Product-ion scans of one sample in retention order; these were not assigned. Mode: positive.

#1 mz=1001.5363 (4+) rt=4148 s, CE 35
509.1453 (9%)
692.8562 (8%)
693.5561 (32%)
772.1747 (15%)
791.6545 (9%)
822.4539 (9%)
840.5470 (94%)
873.3353 (8%)
913.6359 (17%)
914.5133 (23%)
923.2535 (16%)
946.9429 (9%)
948.2416 (7%)
984.6802 (12%)
1078.9436 (52%)
1080.4205 (66%)
1081.3572 (60%)
1128.1520 (24%)
1130.2305 (54%)
1165.8263 (22%)
1166.5067 (100%)
1167.7031 (21%)
1187.0875 (17%)
1215.0522 (40%)
1215.7426 (36%)
1216.3679 (11%)
1249.5349 (8%)
1370.0635 (31%)

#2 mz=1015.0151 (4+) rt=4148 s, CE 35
806.3444 (24%)
815.3895 (32%)
816.3480 (28%)
859.5745 (25%)
900.4956 (24%)
901.9158 (19%)
913.6421 (34%)
950.2826 (53%)
951.2783 (27%)
970.6680 (19%)
979.4552 (22%)
981.7806 (43%)
986.3363 (65%)
998.3667 (23%)
1000.0002 (35%)
1079.8938 (22%)
1080.5095 (96%)
1081.3315 (46%)
1130.0015 (78%)
1130.7146 (21%)
1214.7155 (32%)
1215.3762 (100%)
1216.2639 (22%)
1264.5393 (26%)
1369.1982 (28%)
1370.0189 (81%)
1371.0420 (19%)
1397.1302 (30%)

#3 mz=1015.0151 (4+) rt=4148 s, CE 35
806.2725 (18%)
815.2572 (25%)
816.3175 (20%)
844.2878 (18%)
859.6193 (25%)
900.5784 (36%)
913.4067 (26%)
925.0792 (15%)
948.0684 (17%)
948.8042 (15%)
950.1372 (53%)
970.4778 (17%)
981.5759 (45%)
986.0128 (69%)
995.3074 (15%)
999.4332 (33%)
1001.8831 (16%)
1080.2982 (100%)
1081.1152 (17%)
1108.2014 (18%)
1129.8684 (70%)
1186.3340 (17%)
1214.9541 (92%)
1215.7211 (21%)
1264.5027 (19%)
1369.2804 (46%)
1369.9442 (43%)
1396.7997 (30%)

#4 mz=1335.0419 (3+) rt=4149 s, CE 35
491.3917 (7%)
1072.8928 (21%)
1074.1827 (20%)
1079.8335 (7%)
1080.9420 (16%)
1128.9340 (9%)
1146.7354 (10%)
1149.9850 (7%)
1204.1382 (9%)
1215.5598 (9%)
1255.1436 (8%)
1367.2720 (15%)
1369.9167 (55%)
1371.0179 (57%)
1372.0139 (10%)
1419.7996 (38%)
1420.6318 (22%)
1476.5189 (80%)
1477.5671 (53%)
1506.3312 (11%)
1510.6772 (7%)
1561.3291 (12%)
1607.5845 (7%)
1608.4583 (12%)
1609.2167 (39%)
1610.0321 (16%)
1617.8546 (100%)
1618.8563 (96%)

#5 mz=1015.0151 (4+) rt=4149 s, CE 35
806.7545 (23%)
815.3668 (17%)
816.0382 (21%)
844.6954 (16%)
859.7678 (25%)
900.8185 (40%)
901.9104 (20%)
913.6187 (29%)
948.9990 (17%)
949.9680 (28%)
950.7899 (50%)
970.8669 (18%)
981.8647 (27%)
986.3618 (44%)
997.8789 (21%)
999.6187 (20%)
1004.6843 (17%)
1080.4600 (100%)
1081.3558 (33%)
1130.4117 (64%)
1187.0122 (17%)
1214.6165 (34%)
1215.2170 (42%)
1215.8846 (56%)
1265.1350 (22%)
1369.5531 (45%)
1370.4574 (43%)
1396.5997 (24%)

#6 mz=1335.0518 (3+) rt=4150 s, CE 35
371.4388 (5%)
707.5319 (6%)
771.3214 (15%)
1072.5815 (10%)
1074.5208 (8%)
1127.9775 (4%)
1149.8040 (4%)
1214.7555 (10%)
1266.5085 (13%)
1275.8955 (7%)
1276.6484 (9%)
1278.0952 (5%)
1291.2264 (4%)
1320.7340 (5%)
1369.4771 (63%)
1370.3391 (21%)
1419.2992 (14%)
1419.9785 (8%)
1475.3148 (19%)
1476.3523 (22%)
1525.5349 (9%)
1591.7693 (7%)
1608.3995 (46%)
1609.1898 (22%)
1617.1749 (100%)
1617.9960 (21%)
1646.6351 (5%)
1690.5287 (8%)

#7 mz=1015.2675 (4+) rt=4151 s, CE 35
806.0375 (14%)
815.7146 (30%)
844.1189 (17%)
859.5851 (27%)
900.2628 (22%)
901.0288 (22%)
913.6466 (23%)
948.3256 (23%)
949.9541 (41%)
950.6641 (30%)
981.6837 (38%)
985.9633 (54%)
997.8621 (30%)
998.6227 (15%)
999.6592 (30%)
1004.4515 (15%)
1080.3527 (84%)
1081.3126 (28%)
1129.9296 (74%)
1186.4580 (15%)
1208.6697 (15%)
1214.9320 (100%)
1215.8911 (30%)
1264.3760 (21%)
1344.0165 (16%)
1369.2134 (35%)
1370.0696 (89%)
1396.2556 (25%)

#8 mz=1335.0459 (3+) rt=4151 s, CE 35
606.5950 (12%)
624.7791 (7%)
848.8665 (10%)
976.7352 (11%)
1121.7759 (20%)
1205.5381 (9%)
1249.8751 (8%)
1295.3662 (8%)
1297.4475 (9%)
1370.2606 (42%)
1371.1997 (36%)
1371.8433 (11%)
1419.2433 (9%)
1420.3134 (18%)
1449.2915 (11%)
1476.8909 (27%)
1477.8517 (14%)
1559.1860 (8%)
1569.6820 (13%)
1582.9489 (8%)
1610.2172 (15%)
1616.3142 (15%)
1617.3708 (13%)
1618.6595 (100%)
1691.3600 (7%)
1750.2169 (14%)
1751.0168 (8%)
1773.8163 (9%)

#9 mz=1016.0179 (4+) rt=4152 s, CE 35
806.7064 (23%)
815.6432 (28%)
816.5597 (23%)
860.1368 (20%)
900.3926 (25%)
901.1998 (29%)
913.7043 (40%)
950.2852 (56%)
951.2595 (34%)
970.8081 (23%)
981.7444 (43%)
986.0219 (26%)
986.7886 (22%)
1000.1090 (22%)
1004.1893 (20%)
1006.7706 (25%)
1080.4143 (100%)
1081.4713 (48%)
1129.9548 (61%)
1130.8325 (30%)
1183.9526 (17%)
1186.5007 (16%)
1215.0094 (97%)
1215.8784 (53%)
1264.7290 (23%)
1369.7760 (50%)
1370.4210 (38%)
1396.9445 (16%)

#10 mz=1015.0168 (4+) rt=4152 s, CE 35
660.7524 (22%)
763.1819 (19%)
815.7103 (20%)
859.4734 (29%)
899.7423 (20%)
900.5580 (29%)
913.2736 (40%)
948.3457 (15%)
949.4220 (20%)
950.0367 (39%)
950.6913 (19%)
974.7227 (15%)
981.5254 (44%)
985.2485 (16%)
986.1533 (30%)
990.8679 (16%)
999.8915 (18%)
1080.1454 (58%)
1080.7565 (43%)
1107.4863 (21%)
1129.8450 (72%)
1207.8446 (17%)
1209.0156 (16%)
1214.7327 (100%)
1215.5839 (27%)
1264.4506 (15%)
1369.6138 (79%)
1396.6239 (17%)

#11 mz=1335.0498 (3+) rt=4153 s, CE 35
607.1721 (12%)
624.2326 (6%)
771.6304 (7%)
946.4436 (6%)
957.5011 (7%)
1007.5902 (13%)
1036.1979 (11%)
1073.3683 (8%)
1127.7699 (17%)
1167.1531 (9%)
1221.7449 (9%)
1266.5603 (18%)
1317.5497 (7%)
1369.2410 (37%)
1370.1305 (44%)
1419.2438 (39%)
1421.4681 (9%)
1426.7001 (8%)
1475.4612 (100%)
1476.2582 (7%)
1483.2527 (8%)
1560.2715 (7%)
1608.4030 (67%)
1617.0295 (65%)
1617.7109 (11%)
1748.2219 (6%)

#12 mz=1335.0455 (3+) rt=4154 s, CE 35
570.0286 (4%)
624.3722 (5%)
743.0353 (4%)
895.5557 (5%)
962.9437 (10%)
1036.2142 (7%)
1037.3250 (11%)
1054.4348 (4%)
1078.7765 (15%)
1088.3804 (5%)
1122.1411 (6%)
1127.7990 (4%)
1168.3013 (7%)
1215.0581 (13%)
1248.6010 (7%)
1266.4188 (17%)
1296.7627 (6%)
1369.3979 (44%)
1370.5765 (10%)
1418.8082 (4%)
1419.4093 (33%)
1420.0416 (4%)
1475.5787 (100%)
1476.2523 (41%)
1526.5751 (7%)
1608.7128 (34%)
1616.7393 (38%)
1617.4974 (83%)

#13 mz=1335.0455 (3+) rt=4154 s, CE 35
1006.9225 (27%)
1168.3552 (28%)
1261.5632 (15%)
1273.9268 (16%)
1320.4802 (25%)
1370.0095 (16%)
1419.5337 (13%)
1475.8309 (31%)
1608.0609 (100%)
1617.3123 (61%)
1794.0944 (10%)
1829.1843 (18%)

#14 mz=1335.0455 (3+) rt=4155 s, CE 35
624.1614 (4%)
771.2292 (21%)
1018.1448 (4%)
1036.3333 (22%)
1037.4410 (7%)
1054.2181 (9%)
1080.1628 (6%)
1080.8534 (6%)
1149.2432 (5%)
1167.4503 (20%)
1168.4724 (8%)
1185.9928 (4%)
1214.9872 (5%)
1266.3911 (26%)
1267.2634 (5%)
1369.3269 (24%)
1369.9634 (55%)
1371.1426 (5%)
1418.6735 (14%)
1419.5311 (68%)
1421.2678 (4%)
1475.3048 (35%)
1476.0168 (100%)
1608.1771 (12%)
1608.9940 (6%)
1616.9333 (20%)
1617.5468 (89%)
1618.7010 (4%)

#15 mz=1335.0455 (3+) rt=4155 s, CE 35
492.0341 (5%)
719.7507 (7%)
758.0287 (6%)
771.4960 (7%)
1058.0164 (8%)
1074.7974 (11%)
1079.3239 (10%)
1080.8325 (6%)
1128.6794 (29%)
1129.6381 (10%)
1131.1545 (13%)
1167.5564 (9%)
1251.8635 (10%)
1318.4868 (8%)
1321.3005 (12%)
1348.2078 (6%)
1353.5391 (5%)
1370.0458 (26%)
1372.4388 (10%)
1419.8992 (26%)
1421.2040 (6%)
1475.7212 (8%)
1477.1211 (21%)
1563.2347 (5%)
1609.2548 (15%)
1618.5077 (100%)
1619.5916 (20%)
1625.5626 (9%)

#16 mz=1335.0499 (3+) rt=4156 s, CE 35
431.0396 (6%)
771.6105 (6%)
773.7826 (7%)
913.1132 (12%)
952.0857 (6%)
1036.3408 (35%)
1045.1569 (7%)
1054.5493 (8%)
1078.5388 (18%)
1080.2198 (17%)
1167.1101 (8%)
1214.9773 (17%)
1266.2974 (24%)
1369.2352 (43%)
1370.0701 (11%)
1418.9127 (32%)
1420.0983 (9%)
1475.4807 (100%)
1501.5634 (7%)
1575.8103 (7%)
1608.1017 (43%)
1608.8585 (35%)
1616.4391 (7%)
1617.2560 (18%)
1772.7169 (10%)
1844.8749 (12%)
1923.6036 (5%)
1973.8566 (16%)

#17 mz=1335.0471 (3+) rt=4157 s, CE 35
770.8952 (18%)
771.6816 (5%)
868.4305 (5%)
1036.2626 (19%)
1037.2095 (5%)
1054.0964 (10%)
1080.3076 (18%)
1127.9927 (10%)
1164.1172 (6%)
1167.4597 (14%)
1209.8862 (7%)
1233.7927 (5%)
1248.6130 (6%)
1266.3456 (7%)
1296.3669 (7%)
1369.7202 (58%)
1370.6370 (6%)
1419.0699 (71%)
1420.2314 (6%)
1475.6366 (100%)
1476.5935 (17%)
1568.7928 (9%)
1607.9795 (5%)
1608.5891 (12%)
1617.1803 (98%)
1617.9083 (9%)
1618.7023 (8%)
1740.1232 (6%)

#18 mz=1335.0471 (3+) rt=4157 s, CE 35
771.1091 (100%)
1121.7434 (90%)
1237.7493 (26%)
1266.4995 (87%)
1439.9796 (31%)
1475.3258 (41%)
1524.7948 (31%)
1559.8610 (26%)
1563.8743 (44%)
1607.8285 (69%)
1608.7657 (46%)

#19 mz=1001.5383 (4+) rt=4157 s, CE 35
443.4302 (12%)
624.7240 (20%)
692.7100 (27%)
734.4485 (14%)
771.4915 (13%)
779.1809 (11%)
807.3680 (15%)
821.6394 (13%)
840.2727 (34%)
855.4373 (15%)
913.2332 (41%)
943.3397 (17%)
946.2900 (23%)
951.5706 (15%)
970.6541 (15%)
983.9243 (57%)
1078.3362 (42%)
1080.0696 (11%)
1129.5985 (20%)
1166.2605 (11%)
1214.7227 (100%)
1215.5305 (12%)
1216.4441 (16%)
1238.3838 (15%)
1255.3400 (28%)
1266.3657 (18%)
1369.0581 (30%)
1794.9569 (13%)

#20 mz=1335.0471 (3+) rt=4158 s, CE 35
606.1172 (4%)
624.0601 (7%)
771.1537 (15%)
772.3178 (8%)
868.4211 (3%)
1036.1959 (22%)
1037.3344 (12%)
1080.5044 (9%)
1081.1851 (3%)
1127.5272 (5%)
1167.3654 (14%)
1186.5203 (5%)
1215.1052 (7%)
1266.3236 (21%)
1267.4222 (9%)
1369.2292 (20%)
1369.8350 (52%)
1370.6165 (22%)
1419.2152 (46%)
1419.9835 (12%)
1475.6915 (100%)
1476.4286 (31%)
1477.2344 (4%)
1568.6393 (3%)
1608.2872 (4%)
1617.0302 (26%)
1617.6910 (83%)
1618.8798 (3%)

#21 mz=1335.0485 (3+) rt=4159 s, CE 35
606.1249 (2%)
624.0310 (5%)
771.2396 (18%)
1036.2959 (17%)
1037.3811 (11%)
1080.1653 (4%)
1127.5173 (9%)
1167.3433 (6%)
1168.4863 (3%)
1186.9509 (2%)
1248.8030 (4%)
1266.4648 (12%)
1267.5354 (3%)
1369.5774 (48%)
1370.7159 (2%)
1419.2079 (29%)
1475.5576 (100%)
1476.7643 (3%)
1609.5809 (4%)
1617.2050 (79%)
1749.4133 (2%)

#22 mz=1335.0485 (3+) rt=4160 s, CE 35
606.1171 (41%)
1072.5906 (44%)
1172.4778 (41%)
1186.8379 (28%)
1266.1339 (47%)
1318.2477 (53%)
1369.5503 (41%)
1475.3232 (51%)
1608.1417 (75%)
1616.8932 (100%)
1617.6449 (50%)

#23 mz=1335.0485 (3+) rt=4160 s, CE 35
624.2653 (3%)
771.2620 (12%)
1006.6750 (2%)
1036.2236 (19%)
1037.3232 (7%)
1080.1772 (3%)
1127.7054 (7%)
1167.5903 (6%)
1186.6189 (3%)
1214.9783 (8%)
1266.4066 (16%)
1267.6458 (7%)
1369.6693 (42%)
1370.4647 (8%)
1419.1743 (30%)
1420.0438 (4%)
1475.8510 (100%)
1477.1077 (2%)
1575.4764 (4%)
1617.3243 (47%)
1618.1586 (12%)
1748.7213 (3%)

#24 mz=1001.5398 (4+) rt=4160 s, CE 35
508.4344 (15%)
518.8015 (12%)
559.3060 (15%)
624.8201 (13%)
679.2314 (14%)
757.5866 (16%)
771.1818 (21%)
822.3228 (11%)
839.3203 (12%)
855.4465 (12%)
864.6558 (14%)
913.0396 (28%)
922.6545 (44%)
981.5432 (29%)
983.3767 (9%)
984.5215 (7%)
1074.4263 (12%)
1078.3398 (74%)
1080.3842 (85%)
1086.5151 (14%)
1127.4399 (34%)
1129.7993 (40%)
1130.5514 (25%)
1165.8936 (100%)
1214.8274 (48%)
1248.4392 (29%)
1266.2435 (26%)

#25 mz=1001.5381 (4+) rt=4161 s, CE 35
499.6482 (6%)
562.1808 (6%)
693.3572 (27%)
731.3430 (6%)
780.0697 (12%)
790.6361 (5%)
822.7886 (7%)
840.4056 (100%)
913.9552 (26%)
923.4451 (11%)
937.3969 (6%)
983.8248 (16%)
1074.8176 (8%)
1075.9163 (8%)
1078.7142 (42%)
1080.1350 (54%)
1080.9299 (17%)
1127.7302 (8%)
1129.9602 (27%)
1165.8295 (40%)
1166.4878 (13%)
1167.3462 (6%)
1186.3280 (11%)
1214.8794 (57%)
1215.6486 (13%)
1237.2351 (5%)
1266.4712 (5%)
1419.4045 (7%)

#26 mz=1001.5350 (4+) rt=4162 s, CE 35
478.1497 (5%)
693.4982 (41%)
770.9773 (6%)
779.6121 (7%)
788.5265 (12%)
840.5089 (100%)
855.0751 (8%)
865.0757 (15%)
913.6184 (9%)
914.2463 (8%)
918.7000 (5%)
923.2227 (10%)
938.3663 (4%)
975.6259 (6%)
983.5371 (10%)
1078.7223 (35%)
1080.2505 (39%)
1080.9685 (11%)
1127.5209 (16%)
1128.5314 (5%)
1129.7288 (27%)
1166.0232 (50%)
1166.6990 (10%)
1183.3682 (4%)
1214.6312 (28%)
1215.6315 (6%)
1260.1567 (5%)
1370.0823 (8%)

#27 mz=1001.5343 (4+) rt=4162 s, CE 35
565.9668 (27%)
615.4735 (11%)
771.4338 (18%)
779.0356 (12%)
788.5073 (20%)
791.6210 (13%)
840.5281 (36%)
864.4050 (28%)
873.5626 (16%)
913.3524 (10%)
917.8611 (19%)
923.0178 (16%)
928.3002 (13%)
957.0769 (20%)
970.2264 (21%)
978.2815 (24%)
983.5879 (38%)
1015.2977 (11%)
1079.6792 (21%)
1080.4377 (68%)
1127.4149 (27%)
1129.5605 (30%)
1165.6948 (100%)
1182.9917 (27%)
1185.9341 (21%)
1214.7750 (17%)
1369.3793 (44%)
1596.8909 (9%)

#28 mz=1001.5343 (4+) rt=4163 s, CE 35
512.2429 (20%)
681.4341 (22%)
786.2440 (22%)
817.0812 (35%)
871.6736 (25%)
882.9406 (18%)
925.7665 (42%)
978.3790 (29%)
979.4304 (53%)
983.5958 (45%)
1080.2883 (24%)
1131.1455 (100%)
1604.8595 (20%)

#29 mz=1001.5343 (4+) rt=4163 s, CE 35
693.4306 (49%)
758.6125 (8%)
771.1344 (14%)
779.5670 (15%)
822.6063 (12%)
840.5083 (100%)
855.4401 (13%)
864.6156 (13%)
913.7003 (32%)
922.7952 (10%)
946.3966 (18%)
984.4022 (26%)
1036.2029 (10%)
1078.6807 (96%)
1079.9617 (31%)
1080.7291 (73%)
1127.4839 (20%)
1128.0907 (13%)
1130.0466 (59%)
1165.3965 (11%)
1166.0420 (83%)
1167.4651 (16%)
1186.6350 (9%)
1214.9763 (59%)
1248.5808 (27%)
1266.7307 (9%)
1369.4718 (28%)
1475.8212 (9%)

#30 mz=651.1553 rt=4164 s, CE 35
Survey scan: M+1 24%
271.1016 (100%)
433.1232 (4%)
475.1047 (4%)
519.1299 (65%)
565.1858 (6%)
633.2509 (3%)

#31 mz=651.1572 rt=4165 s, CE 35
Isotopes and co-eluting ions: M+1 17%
271.1597 (100%)
403.1799 (2%)
433.1328 (5%)
475.2197 (3%)
519.1962 (61%)
565.1341 (8%)
633.2363 (3%)

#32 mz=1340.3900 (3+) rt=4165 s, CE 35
731.5983 (2%)
784.7852 (3%)
785.3896 (6%)
881.4556 (2%)
903.3217 (3%)
1050.1948 (26%)
1068.2510 (7%)
1080.3090 (9%)
1129.9763 (3%)
1181.6788 (8%)
1214.7739 (11%)
1258.1637 (5%)
1261.4685 (7%)
1280.2472 (35%)
1280.9133 (7%)
1285.4937 (3%)
1369.3756 (54%)
1370.1831 (4%)
1376.2175 (3%)
1418.8549 (38%)
1419.8658 (4%)
1475.3407 (100%)
1476.4164 (3%)
1589.6671 (3%)
1608.6102 (3%)
1616.9407 (50%)
1748.5419 (2%)
1858.4130 (5%)

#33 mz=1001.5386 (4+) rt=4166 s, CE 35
490.8759 (12%)
693.6085 (21%)
711.4860 (9%)
771.4202 (10%)
779.4955 (15%)
840.6000 (93%)
848.8621 (20%)
913.4209 (28%)
922.9601 (15%)
923.6962 (15%)
947.3126 (25%)
979.1904 (10%)
979.8457 (13%)
983.5476 (20%)
987.4802 (20%)
1036.4735 (9%)
1078.4324 (72%)
1080.3024 (54%)
1127.3546 (12%)
1129.6630 (40%)
1166.1377 (75%)
1186.7446 (16%)
1214.9529 (100%)
1248.5493 (26%)
1267.5099 (11%)
1303.1234 (16%)
1369.5093 (12%)
1376.0444 (10%)

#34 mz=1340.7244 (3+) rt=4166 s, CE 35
637.9988 (5%)
767.2581 (4%)
785.3206 (8%)
1050.1582 (22%)
1051.2614 (11%)
1068.4109 (3%)
1080.2711 (3%)
1127.7656 (4%)
1129.9088 (2%)
1181.3684 (8%)
1214.8580 (7%)
1280.4103 (17%)
1281.4922 (5%)
1369.4180 (46%)
1370.2285 (4%)
1419.0336 (24%)
1419.7173 (9%)
1475.6427 (100%)
1476.6566 (4%)
1617.1870 (69%)
1618.0829 (5%)

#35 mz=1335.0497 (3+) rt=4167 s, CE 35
771.1591 (21%)
1036.2491 (20%)
1037.1892 (19%)
1038.5221 (4%)
1127.9092 (9%)
1167.3943 (9%)
1168.3427 (22%)
1169.1974 (5%)
1215.3105 (21%)
1265.0684 (5%)
1266.4539 (16%)
1267.5076 (11%)
1268.4672 (4%)
1300.7755 (4%)
1369.9819 (90%)
1370.7791 (12%)
1419.2882 (31%)
1419.9515 (45%)
1475.8145 (74%)
1476.5415 (91%)
1477.8634 (6%)
1575.6458 (6%)
1616.9879 (4%)
1617.7306 (100%)
1618.5692 (23%)
1691.6440 (6%)
1748.8323 (7%)
1749.9138 (4%)

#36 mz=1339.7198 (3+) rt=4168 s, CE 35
637.9586 (3%)
785.1277 (13%)
951.2030 (3%)
1050.3823 (24%)
1068.1162 (6%)
1080.3174 (5%)
1127.4008 (6%)
1128.0669 (3%)
1181.3507 (5%)
1186.2642 (7%)
1214.6869 (5%)
1260.2854 (2%)
1280.4823 (7%)
1321.4297 (2%)
1369.3350 (29%)
1370.1898 (3%)
1418.9606 (29%)
1419.7953 (3%)
1475.3015 (100%)
1476.2865 (6%)
1589.5117 (3%)
1607.9584 (4%)
1617.0533 (57%)
1977.1656 (2%)

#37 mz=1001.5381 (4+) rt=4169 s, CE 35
737.1547 (31%)
768.0880 (26%)
799.0028 (38%)
900.2806 (31%)
921.9879 (53%)
957.2803 (56%)
981.2311 (45%)
1074.4960 (47%)
1356.5033 (100%)

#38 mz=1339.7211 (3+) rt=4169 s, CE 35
619.9086 (2%)
785.2374 (13%)
786.3873 (2%)
1050.2557 (34%)
1067.9360 (4%)
1079.9436 (4%)
1127.6010 (7%)
1181.3713 (11%)
1182.5798 (2%)
1214.8441 (4%)
1248.6062 (3%)
1280.4224 (13%)
1281.4818 (5%)
1282.1121 (6%)
1369.2532 (14%)
1369.9031 (21%)
1418.9596 (53%)
1419.8536 (4%)
1475.6487 (100%)
1476.6991 (5%)
1568.4589 (3%)
1590.1775 (2%)
1617.2111 (60%)

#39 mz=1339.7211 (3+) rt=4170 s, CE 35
691.5691 (69%)
1181.5743 (100%)
1295.2909 (52%)
1321.1177 (43%)
1369.5621 (78%)
1420.0754 (52%)
1615.8754 (61%)
1616.8853 (52%)

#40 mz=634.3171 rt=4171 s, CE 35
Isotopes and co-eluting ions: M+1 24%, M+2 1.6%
191.0636 (5%)
209.1061 (8%)
209.9996 (5%)
223.0697 (3%)
235.0122 (3%)
238.0495 (8%)
249.1584 (5%)
263.2240 (2%)
295.2153 (8%)
313.1974 (24%)
326.3881 (6%)
359.2513 (85%)
381.1011 (4%)
385.2943 (14%)
402.2145 (23%)
413.4625 (2%)
486.3268 (3%)
488.3499 (11%)
505.2613 (100%)
559.4118 (14%)
580.5750 (5%)
615.8862 (6%)
616.5211 (5%)

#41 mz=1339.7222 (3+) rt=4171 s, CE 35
637.9220 (21%)
643.6682 (3%)
758.7016 (4%)
785.2476 (3%)
988.6576 (4%)
1050.1350 (28%)
1050.7356 (11%)
1068.2321 (11%)
1127.3768 (6%)
1129.7249 (4%)
1181.6537 (16%)
1185.8507 (3%)
1214.8330 (31%)
1215.5192 (3%)
1276.5377 (5%)
1280.4750 (8%)
1369.3680 (65%)
1370.1007 (9%)
1418.8783 (52%)
1475.3013 (100%)
1476.8055 (11%)
1478.9865 (4%)
1524.9808 (11%)
1569.1129 (5%)
1589.3439 (14%)
1616.9475 (91%)

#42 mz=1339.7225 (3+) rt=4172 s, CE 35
505.1011 (5%)
620.2529 (3%)
638.4725 (4%)
776.3839 (3%)
785.0839 (11%)
786.2427 (6%)
1050.2628 (22%)
1067.8822 (9%)
1079.9867 (2%)
1127.4919 (7%)
1181.3750 (20%)
1214.9642 (6%)
1217.8107 (3%)
1280.3447 (10%)
1281.3816 (4%)
1369.5104 (41%)
1418.8678 (22%)
1419.5165 (21%)
1475.5577 (100%)
1476.6949 (7%)
1525.5291 (3%)
1607.8085 (3%)
1608.8185 (3%)
1616.7081 (8%)
1617.4312 (69%)
1690.5673 (3%)
1748.1511 (4%)
1858.7327 (3%)

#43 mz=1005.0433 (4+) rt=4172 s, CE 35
409.4301 (29%)
807.3918 (25%)
816.7919 (19%)
843.3219 (29%)
896.5590 (25%)
913.2876 (33%)
920.8835 (25%)
934.3270 (44%)
940.3392 (23%)
961.4454 (29%)
979.9275 (37%)
986.3433 (19%)
987.9241 (23%)
1078.3558 (100%)
1165.4526 (52%)
1214.8116 (27%)
1664.2228 (25%)

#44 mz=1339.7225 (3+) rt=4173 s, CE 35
594.7061 (39%)
785.1194 (35%)
947.9757 (47%)
1296.1313 (63%)
1369.0675 (51%)
1475.2809 (39%)
1476.6210 (67%)
1618.3217 (100%)

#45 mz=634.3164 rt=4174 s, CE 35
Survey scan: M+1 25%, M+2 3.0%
191.1984 (4%)
209.1446 (7%)
210.0941 (4%)
223.0371 (4%)
235.1114 (6%)
238.1033 (12%)
249.0959 (4%)
263.1412 (2%)
295.2051 (12%)
303.2360 (3%)
313.1959 (30%)
326.4016 (4%)
327.3871 (4%)
359.2445 (85%)
369.0926 (2%)
385.2124 (15%)
402.1971 (23%)
413.2668 (7%)
442.2609 (3%)
487.2874 (3%)
488.3299 (12%)
505.2614 (100%)
559.3708 (16%)
580.3668 (2%)
616.5196 (9%)

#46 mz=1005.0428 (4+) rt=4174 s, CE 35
695.6140 (19%)
787.2209 (15%)
793.8840 (15%)
825.5715 (15%)
832.9668 (42%)
842.4788 (48%)
843.3558 (13%)
868.9731 (13%)
921.2190 (19%)
943.0436 (29%)
946.0020 (11%)
988.7061 (100%)
1080.0066 (19%)
1129.8699 (41%)
1155.8665 (34%)
1165.9587 (18%)
1167.8376 (33%)
1323.3093 (16%)
1369.7892 (10%)
1449.8036 (10%)

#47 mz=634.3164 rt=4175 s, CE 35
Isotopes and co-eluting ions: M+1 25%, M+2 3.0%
191.1208 (2%)
209.0321 (8%)
235.0816 (3%)
238.0996 (5%)
263.0418 (2%)
271.1921 (5%)
295.1776 (7%)
296.2321 (6%)
303.0977 (3%)
313.1727 (21%)
314.2191 (5%)
326.3591 (4%)
328.3149 (4%)
359.1304 (66%)
360.2981 (31%)
385.2911 (18%)
386.1884 (9%)
402.3834 (10%)
403.2054 (4%)
488.3853 (9%)
489.3528 (8%)
505.2529 (100%)
506.3290 (42%)
559.4493 (11%)
560.3270 (11%)
616.4480 (3%)
617.3255 (13%)
625.8076 (2%)

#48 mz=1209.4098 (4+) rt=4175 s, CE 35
810.0865 (14%)
944.3495 (10%)
1036.7671 (18%)
1054.7850 (14%)
1153.6079 (19%)
1191.5195 (58%)
1240.1716 (14%)
1261.0022 (31%)
1307.3403 (12%)
1332.5298 (10%)
1348.4230 (11%)
1393.2437 (89%)
1426.8690 (100%)
1469.5333 (28%)
1476.0914 (99%)
1477.7550 (14%)
1502.2717 (9%)
1608.0563 (11%)
1613.0756 (12%)
1944.3997 (19%)

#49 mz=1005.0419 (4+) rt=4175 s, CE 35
343.5097 (10%)
580.0234 (12%)
619.1495 (12%)
632.4328 (14%)
683.9681 (14%)
784.9137 (11%)
814.9746 (21%)
843.3441 (100%)
898.9751 (16%)
907.7015 (10%)
913.5319 (10%)
930.9960 (18%)
948.0575 (48%)
959.3043 (18%)
973.2775 (39%)
987.6533 (12%)
1078.4634 (16%)
1080.5587 (19%)
1129.5950 (51%)
1165.8979 (23%)
1187.1895 (10%)
1214.6646 (18%)
1216.5068 (11%)
1263.7375 (13%)
1369.3583 (19%)
1376.9767 (10%)
1437.6696 (16%)
1475.2831 (19%)

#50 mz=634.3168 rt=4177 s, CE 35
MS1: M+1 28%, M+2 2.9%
191.0593 (6%)
209.1125 (11%)
210.1803 (7%)
238.1435 (7%)
249.1248 (2%)
263.1030 (3%)
295.2227 (12%)
301.1089 (2%)
303.2216 (3%)
313.1921 (20%)
325.3619 (3%)
326.2164 (5%)
328.3726 (2%)
353.2444 (3%)
359.1976 (91%)
384.7477 (3%)
385.3817 (11%)
402.2467 (21%)
413.3102 (7%)
486.4610 (3%)
487.3047 (5%)
488.3228 (15%)
505.2893 (100%)
559.4203 (20%)
580.4073 (4%)
610.7629 (3%)
615.5835 (5%)
616.4163 (9%)

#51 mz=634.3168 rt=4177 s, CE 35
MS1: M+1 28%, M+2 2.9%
191.0413 (4%)
195.0220 (4%)
209.1018 (17%)
210.0841 (4%)
235.1968 (6%)
238.0803 (5%)
238.9645 (3%)
271.0981 (11%)
295.0611 (8%)
313.1979 (29%)
314.1503 (4%)
359.1626 (66%)
360.2725 (32%)
367.3095 (3%)
385.3507 (10%)
386.2808 (4%)
402.2129 (17%)
403.2374 (16%)
488.3291 (10%)
489.4183 (8%)
505.2675 (100%)
506.2983 (73%)
559.3157 (9%)
560.3973 (9%)
571.4037 (4%)
591.2261 (5%)
610.7729 (4%)
616.9560 (13%)

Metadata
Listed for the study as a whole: Petroselinum crispum, blank sample
MS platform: LTQ-FT (Thermo Fisher Scientific)
Sample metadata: tissue: shoot; treatment: cultivation shelf grown; cultivar: Paramount; organism: Petroselinum crispum
Title: LC-MS analysis of parsley
